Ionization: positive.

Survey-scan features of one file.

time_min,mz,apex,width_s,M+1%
6.55,156.981,1.0e1,3,-
6.58,111.985,1.7e1,6,-
6.59,114.972,9.1e0,3,-
6.60,155.003,3.3e1,5,-
6.61,142.961,9.1e0,6,-
6.62,201.019,3.1e1,4,-
6.63,130.013,8.1e0,3,-
6.64,153.006,5.5e0,3,-
6.64,102.037,5.1e0,4,-
6.65,110.023,2.3e1,14,-
6.65,143.967,1.5e1,6,-
6.66,133.108,8.1e0,3,-
6.66,145.968,6.1e0,6,-
6.66,102.097,2.5e1,12,-
6.66,111.989,2.1e1,4,-
6.66,169.976,1.5e1,4,-
6.66,156.971,5.9e0,4,-
6.66,137.995,5.1e0,9,-
6.68,159.971,1.4e1,4,-
6.69,186.964,2.9e1,6,-
6.69,145.937,1.4e1,4,-
6.71,130.010,6.1e0,4,-
6.71,112.523,4.8e0,5,-
6.71,149.963,9.1e0,4,-
6.73,107.076,8.1e0,3,-
6.74,114.971,1.1e1,9,-
6.75,112.521,8.7e0,8,-
6.75,117.939,6.1e0,5,-
6.75,176.981,4.7e0,5,-
6.76,185.992,2.2e1,6,-
6.76,111.988,1.8e1,6,-
6.76,102.515,5.1e0,5,-
6.77,130.973,4.3e1,33,-
6.79,142.965,8.1e0,4,-
6.80,201.016,2.3e1,3,-
6.80,100.011,5.1e0,3,-
6.81,286.187,5.1e0,5,-
6.82,102.098,2.1e1,4,-
6.85,112.969,1.3e1,5,-
6.86,145.938,9.1e0,5,-
6.87,143.962,8.6e0,6,-
6.88,185.989,2.1e1,9,-
6.88,100.512,1.5e1,27,-
6.89,130.971,4.2e1,8,-
6.89,186.969,3.1e1,3,-
6.89,156.975,6.1e0,4,-
6.89,117.945,6.1e0,3,-
6.89,149.959,6.1e0,5,-
6.90,111.522,1.1e1,6,-
6.91,128.957,4.5e1,22,-
6.91,111.526,1.2e1,3,-
6.92,169.982,1.6e1,6,-
6.92,184.998,7.1e0,5,-
6.92,117.967,6.2e0,8,-
6.93,114.974,9.1e0,11,-
6.94,140.998,7.1e0,5,-
6.95,201.011,2.6e1,7,-
6.95,102.019,6.4e0,3,-
6.96,111.989,2.2e1,7,-
6.96,557.163,1.5e1,6,-
6.96,479.117,5.1e0,2,-
6.97,186.964,3.5e1,6,-
6.98,100.514,1.4e1,5,-
6.98,211.145,6.1e0,4,-
6.99,110.022,2.2e1,11,-
7.00,113.019,6.1e0,8,-
7.01,182.993,2.9e1,5,-
7.01,112.959,1.0e1,4,-
7.01,112.517,5.9e0,5,-
7.02,102.032,5.1e0,5,-
7.04,102.094,2.4e1,10,-
7.04,114.970,1.1e1,9,-
7.04,111.525,1.0e1,12,-
7.04,155.006,4.1e1,8,-
7.04,112.021,3.8e1,35,-
7.04,714.071,1.3e1,4,-
7.05,186.969,2.6e1,4,-
7.05,102.098,2.3e1,4,-
7.07,159.979,7.1e0,4,-
7.09,100.511,1.4e1,8,-
7.09,165.993,5.1e0,6,-
7.09,201.014,2.9e1,5,-
7.09,330.078,8.1e0,3,-
7.09,101.513,5.1e0,4,-
7.11,715.401,2.6e1,4,-
7.11,145.938,1.0e1,7,-
7.11,126.964,5.1e0,5,-
7.12,257.198,3.0e1,3,-
7.12,133.107,2.0e1,4,-
7.12,171.111,1.5e1,4,-
7.12,695.405,6.1e0,5,-
7.13,307.100,3.4e1,3,-
7.13,267.071,2.8e1,4,-
7.13,679.452,2.2e1,3,-
7.13,177.137,2.1e1,7,-
7.13,515.168,1.9e1,4,-
7.13,110.025,1.9e1,2,-
7.13,763.261,5.1e0,3,-
7.14,149.141,4.5e1,3,-
7.14,159.123,2.1e1,3,-
7.14,133.105,2.0e1,3,-
7.14,681.419,1.7e1,4,-
7.14,135.119,1.1e1,7,-
7.14,150.140,6.1e0,8,-
7.15,360.278,3.2e1,5,-
7.15,107.082,9.1e0,4,-
7.15,185.990,1.6e1,6,-
7.15,241.902,1.1e1,2,-
7.15,139.992,1.1e1,3,-
7.16,186.967,3.1e1,3,-
7.16,557.178,1.5e1,5,-
7.16,363.141,5.1e0,4,-
7.17,497.152,4.2e1,4,27
7.17,185.578,5.1e0,4,-
7.18,115.972,1.4e1,3,-
7.18,100.511,1.3e1,6,-
7.18,112.968,1.0e1,3,-
7.19,140.998,9.1e0,5,-
7.19,594.292,6.1e0,6,-
7.21,169.981,1.6e1,7,-
7.22,111.991,1.8e1,5,-
7.22,117.964,8.1e0,5,-
7.25,155.004,3.5e1,3,-
7.25,158.014,1.2e1,5,-
7.26,201.015,2.6e1,9,-
7.26,126.969,1.0e1,6,-
7.26,100.514,1.7e1,5,-
7.27,143.963,2.0e1,4,-
7.27,172.006,7.1e0,4,-
7.29,182.990,2.7e1,8,-
7.29,100.013,7.1e0,3,-
7.31,145.967,7.0e0,3,-
7.31,110.023,2.7e1,27,-
7.32,111.990,2.3e1,7,-
7.33,115.972,2.1e1,8,-
7.33,111.985,1.8e1,3,-
7.34,112.966,9.1e0,7,-
7.35,201.015,3.2e1,9,-
7.35,236.941,5.1e0,4,-
7.36,128.960,4.4e1,14,-
7.36,110.524,5.1e0,9,-
7.37,527.170,3.4e1,3,-
7.37,147.973,6.1e0,4,-
7.37,115.967,1.8e1,6,-
7.37,159.973,1.2e1,4,-
7.38,139.976,1.5e1,7,-
7.38,147.965,6.2e0,4,-
7.40,186.969,2.8e1,3,-
7.42,143.966,1.8e1,3,-
7.43,130.972,4.5e1,45,-
7.43,155.007,3.9e1,11,-
7.43,139.976,1.5e1,7,-
7.43,113.015,6.2e0,13,-
7.44,182.990,2.8e1,3,-
7.45,111.524,1.1e1,3,-
7.47,172.004,1.1e1,4,-
7.47,100.023,5.1e0,5,-
7.48,100.513,1.4e1,6,-
7.49,165.131,4.4e1,9,-
7.49,145.940,1.1e1,4,-
7.49,147.975,7.1e0,5,-
7.49,148.133,6.1e0,5,-
7.50,201.017,3.3e1,6,-
7.50,171.998,1.1e1,6,-
7.52,126.965,5.1e0,2,-
7.53,112.959,1.0e1,4,-
7.53,165.991,8.1e0,4,-
7.54,354.250,3.9e1,3,-
7.54,135.124,2.1e1,3,-
7.54,114.974,6.9e0,5,-
7.55,362.305,3.2e1,2,-
7.55,201.014,2.8e1,5,-
7.55,389.182,2.3e1,3,-
7.55,386.174,2.0e1,4,-
7.56,387.185,3.9e1,6,-
7.57,387.178,3.6e1,4,-
7.57,111.987,1.6e1,5,-
7.57,253.090,8.1e0,6,-
7.59,171.151,4.9e0,4,-
7.60,185.993,1.8e1,6,-
7.60,149.966,1.0e1,5,-
7.62,366.161,3.7e1,6,-
7.64,139.988,3.0e1,2,-
7.64,309.115,1.6e1,4,-
7.64,119.090,1.4e1,4,-
7.64,496.212,8.1e0,5,-
7.65,133.104,2.0e1,7,-
7.65,426.195,1.0e1,5,-
7.66,135.121,2.0e1,5,-
7.66,121.105,1.1e1,5,-
7.66,167.146,1.1e1,4,-
7.66,105.072,7.1e0,5,-
7.67,137.138,1.5e1,5,-
7.67,159.971,1.1e1,5,-
7.68,124.969,5.2e0,2,-
7.69,100.512,1.8e1,12,-
7.69,328.135,5.0e0,4,-
7.70,155.006,3.2e1,5,-
7.70,115.966,1.3e1,12,-
7.70,142.970,1.3e1,8,-
7.70,171.151,5.1e0,5,-
7.71,182.991,2.9e1,5,-
7.71,110.022,2.1e1,7,-
7.71,270.094,8.6e0,4,-
7.72,279.099,3.6e1,3,-
7.72,133.114,6.1e0,4,-
7.73,153.988,7.1e0,4,-
7.74,102.097,2.0e1,10,-
7.74,169.985,1.3e1,9,-
7.74,111.523,1.2e1,8,-
7.75,102.034,5.1e0,4,-
7.76,279.105,3.2e1,4,-
7.77,155.002,2.7e1,3,-
7.77,121.111,1.4e1,4,-
7.78,127.970,6.1e0,3,-
7.78,117.938,5.0e0,7,-
7.79,186.965,3.4e1,13,-
7.79,185.994,1.8e1,5,-
7.80,169.990,1.7e1,3,-
7.80,160.979,6.1e0,4,-
7.81,158.008,1.2e1,7,-
7.83,102.093,1.8e1,5,-
7.84,145.935,8.3e0,5,-
7.85,149.955,6.1e0,2,-
7.86,186.959,3.1e1,4,-
7.86,111.985,2.3e1,10,-
7.86,130.024,6.1e0,5,-
7.87,130.974,3.9e1,5,-
7.87,241.889,2.1e1,4,-
7.87,100.016,8.0e0,3,-
7.88,607.335,1.7e1,4,-
7.88,113.019,1.0e1,5,-
7.89,567.323,3.5e1,8,-
7.89,100.512,2.1e1,5,-
7.89,282.913,5.1e0,4,-
7.90,117.966,1.0e1,4,-
7.91,638.245,2.2e1,3,-
7.91,301.258,2.1e1,3,-
7.91,639.259,2.0e1,4,-
7.91,114.978,7.1e0,4,-
7.91,145.958,1.2e1,4,-
7.91,159.976,7.6e0,5,-
7.94,511.273,5.9e0,3,-
7.94,155.975,4.6e0,5,-
7.95,112.021,4.3e1,25,-
7.95,159.970,1.3e1,4,-
7.96,130.971,4.6e1,14,-
7.96,638.238,1.5e1,4,-
7.98,128.960,4.3e1,7,-
7.98,602.389,7.1e0,2,-
7.98,101.016,6.3e0,4,-
8.00,636.229,5.1e0,6,-
8.01,301.267,1.3e1,3,-
8.01,199.189,5.1e0,5,-
8.01,101.512,5.1e0,5,-
8.02,112.966,1.0e1,6,-
8.02,117.966,8.1e0,6,-
8.02,156.976,1.2e1,6,-
8.03,242.886,6.1e0,4,-
8.05,201.016,3.5e1,26,-
8.05,171.998,1.1e1,8,-
8.05,140.997,8.6e0,3,-
8.06,505.241,5.1e0,5,-
8.07,110.523,7.1e0,5,-
8.08,275.900,6.1e0,6,-
8.09,165.977,6.4e0,5,-
8.10,182.993,2.5e1,8,-
8.11,184.993,1.2e1,5,-
8.12,186.968,4.0e1,7,-
8.12,143.963,1.5e1,9,-
8.13,139.991,1.7e1,8,-
8.15,165.985,6.4e0,5,-
8.16,185.994,1.7e1,7,-
8.16,114.971,9.1e0,8,-
8.16,102.041,8.4e0,3,-
8.17,113.019,7.1e0,6,-
8.17,117.946,5.1e0,3,-
8.18,142.963,1.3e1,4,-
8.19,137.992,5.9e0,3,-
8.19,254.922,5.4e0,5,-
8.21,112.963,1.9e1,4,-
8.21,184.987,1.3e1,8,-
8.22,159.972,1.2e1,6,-
8.22,107.075,5.1e0,4,-
8.23,182.988,3.4e1,7,-
8.24,117.967,5.3e0,3,-
8.26,112.966,1.4e1,4,-
8.26,114.979,9.1e0,6,-
8.28,241.896,1.7e1,5,-
8.28,158.012,1.6e1,4,-
8.29,228.204,2.3e1,9,-
8.31,102.095,2.3e1,16,-
8.33,228.200,1.9e1,7,-
8.33,111.529,1.2e1,5,-
8.33,147.976,8.1e0,3,-
8.34,115.970,1.9e1,6,-
8.34,149.960,8.1e0,3,-
8.35,111.524,1.3e1,7,-
8.36,213.901,5.1e0,5,-
8.38,155.004,3.3e1,8,-
8.38,139.961,8.7e0,4,-
8.39,142.989,8.1e0,7,-
8.41,169.983,1.2e1,6,-
8.42,117.959,6.1e0,5,-
8.45,101.507,4.5e0,4,-
8.46,128.958,3.9e1,4,-
8.46,115.970,1.8e1,8,-
8.46,107.078,4.7e0,5,-
8.47,112.959,1.0e1,4,-
8.47,125.972,5.8e0,8,-
8.47,182.200,4.1e0,6,-
8.48,184.990,1.8e1,4,-
8.48,241.891,1.7e1,2,-
8.48,110.528,7.1e0,4,-
8.48,140.968,5.1e0,4,-
8.49,185.993,2.4e1,4,-
8.49,169.978,1.3e1,7,-
8.49,112.963,1.0e1,6,-
8.49,258.891,9.1e0,5,-
8.50,117.966,8.1e0,6,-
8.51,139.996,1.5e1,7,-
8.52,102.097,2.6e1,5,-
8.52,159.976,1.4e1,4,-
8.54,114.979,8.1e0,8,-
8.56,112.524,8.5e0,10,-
8.57,102.094,2.1e1,5,-
8.57,126.966,7.1e0,6,-
8.58,241.895,2.2e1,8,-
8.59,110.525,5.6e0,6,-
8.60,186.965,3.7e1,6,-
8.60,113.021,1.0e1,8,-
8.61,184.986,1.8e1,8,-
8.62,182.989,3.5e1,16,-
8.62,111.523,1.4e1,16,-
8.63,166.002,6.7e0,5,-
8.63,100.019,7.1e0,8,-
8.64,101.508,5.1e0,4,-
8.65,101.008,6.1e0,5,-
8.66,114.975,1.3e1,5,-
8.68,130.014,7.2e0,5,-
8.69,102.097,2.0e1,9,-
8.69,169.983,1.8e1,3,-
8.69,142.969,1.1e1,6,-
8.71,112.520,8.1e0,4,-
8.74,100.012,5.1e0,2,-
8.74,126.965,6.1e0,5,-
8.75,145.975,5.9e0,5,-
8.76,241.897,2.4e1,3,-
8.76,158.007,1.3e1,6,-
8.76,111.526,1.2e1,8,-
8.76,140.997,1.2e1,5,-
8.79,110.021,3.0e1,14,-
8.79,101.016,5.1e0,4,-
8.80,275.210,1.2e1,5,-
8.81,139.988,2.4e1,5,-
8.81,114.980,1.2e1,5,-
8.81,112.969,1.1e1,3,-
8.81,213.900,6.1e0,4,-
8.83,186.962,3.1e1,7,-
8.83,100.013,9.1e0,4,-
8.85,137.986,6.1e0,5,-
8.85,172.001,9.1e0,5,-
8.86,158.009,1.4e1,8,-
8.86,140.998,8.1e0,3,-
8.87,182.990,3.2e1,5,-
8.87,201.012,2.6e1,5,-
8.90,102.092,1.7e1,7,-
8.90,114.976,1.6e1,7,-
8.90,303.895,8.1e0,6,-
8.90,186.968,3.6e1,6,-
8.90,169.983,1.7e1,8,-
8.91,143.966,1.3e1,5,-
8.92,117.959,1.3e1,7,-
8.92,159.978,8.1e0,6,-
8.94,112.520,1.3e1,11,-
8.94,202.011,6.1e0,8,-
8.94,110.529,5.1e0,5,-
8.95,130.018,7.1e0,3,-
8.96,117.967,1.2e1,9,-
8.97,187.980,5.1e0,6,-
8.98,110.521,7.1e0,4,-
8.99,111.526,1.7e1,4,-
8.99,101.077,6.1e0,6,-
9.00,182.988,3.8e1,7,-
9.00,467.239,1.8e1,6,-
9.00,790.401,1.5e1,5,-
9.00,145.935,1.0e1,5,-
9.01,486.110,2.2e1,3,-
9.01,121.069,4.5e1,6,-
9.01,112.964,1.2e1,9,-
9.02,466.243,4.4e1,4,-
9.02,404.225,3.4e1,6,-
9.02,201.014,3.0e1,9,-
9.02,139.993,2.2e1,4,-
9.02,185.992,1.8e1,7,-
9.02,303.884,7.3e0,3,-
9.03,487.116,1.5e1,5,-
9.03,475.267,1.4e1,3,-
9.04,241.895,2.2e1,4,-
9.04,109.024,5.1e0,6,-
